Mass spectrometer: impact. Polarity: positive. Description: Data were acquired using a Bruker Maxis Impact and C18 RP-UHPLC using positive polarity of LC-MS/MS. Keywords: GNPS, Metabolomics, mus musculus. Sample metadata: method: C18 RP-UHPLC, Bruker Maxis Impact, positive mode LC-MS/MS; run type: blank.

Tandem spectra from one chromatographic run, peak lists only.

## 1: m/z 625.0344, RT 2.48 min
623.0325|191
622.0286|1000
558.0170|42
540.0059|111
477.9888|44
475.9939|26
455.9875|20
393.9712|24

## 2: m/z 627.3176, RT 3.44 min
627.3194|1000
625.0432|83
624.0345|565
623.0340|34
622.0385|24
569.3069|44
560.0205|23
542.0087|81
479.9959|25
477.9947|22

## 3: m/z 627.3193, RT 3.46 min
627.3212|427
625.0363|184
624.0339|1000
623.0295|102
622.0297|39
569.3067|41
542.0076|89
541.0161|42
477.9786|39

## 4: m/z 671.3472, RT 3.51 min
671.3465|1000
602.0218|22

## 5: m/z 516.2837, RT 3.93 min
516.2828|1000
514.2782|40
513.7753|101
513.2739|152
491.2623|27
277.0968|28
262.1195|29
177.1140|30
174.0766|30
144.0763|47
133.0875|45

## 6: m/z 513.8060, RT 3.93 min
133.0871|1000
89.0597|839

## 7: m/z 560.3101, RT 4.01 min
560.3091|1000
558.3044|48
557.7989|96
557.3020|128
177.1153|31
166.0925|22
144.0778|61
133.0841|51
89.0599|20

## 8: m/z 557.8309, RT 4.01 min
434.0761|450
144.0758|775
133.0862|1000
89.0599|978

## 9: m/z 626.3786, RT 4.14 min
624.0355|261
623.0324|1000
622.0276|40
559.0234|36
542.0115|23
541.0105|101
540.0031|28
478.9907|39
477.9921|25
476.9952|26
394.9655|21
133.0854|37
89.0594|29

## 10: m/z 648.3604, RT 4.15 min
648.3617|1000
646.3458|32
645.8506|40
645.3546|100
144.0770|64
133.0870|50
89.0597|45

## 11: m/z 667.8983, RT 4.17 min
623.0349|311
622.0267|825
177.1117|634
133.0855|1000
89.0593|844

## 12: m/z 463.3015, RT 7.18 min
463.3039|1000
357.2285|43
355.2114|34

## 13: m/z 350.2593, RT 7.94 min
332.2194|102
331.2161|1000
314.2117|78
313.2061|384
295.1952|117
231.1397|64
223.0515|206
167.0233|146
149.0125|455
131.0016|298
112.9912|52
112.0282|101
83.0858|58

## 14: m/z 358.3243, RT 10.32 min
343.2961|188
273.2230|148
231.1743|38
220.1764|231
219.1748|1000
205.1625|60
203.1431|130
161.0974|78
133.9757|41
115.9664|45

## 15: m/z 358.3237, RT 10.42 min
344.3028|21
343.2997|208
301.2552|36
274.2276|54
273.2231|93
220.1777|177
219.1745|1000
217.1632|49
205.1591|83
204.1464|22
203.1432|156
163.1127|62
162.1016|30
161.0962|52
133.9776|23

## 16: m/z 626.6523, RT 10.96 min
625.0389|102
624.0312|828
623.0313|1000
622.0296|62
559.0216|77
542.0112|71
541.0097|170
540.0056|38
478.9893|42
477.9969|59
413.9768|42
394.9753|58
208.9126|32
190.9035|132

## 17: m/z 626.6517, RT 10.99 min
625.0394|104
624.0343|771
623.0331|1000
622.0359|89
559.0110|47
542.0082|148
541.0081|125
478.9921|49
476.9968|59
456.9961|55
190.9031|112

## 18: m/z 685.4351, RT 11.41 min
685.4351|1000
190.9052|31
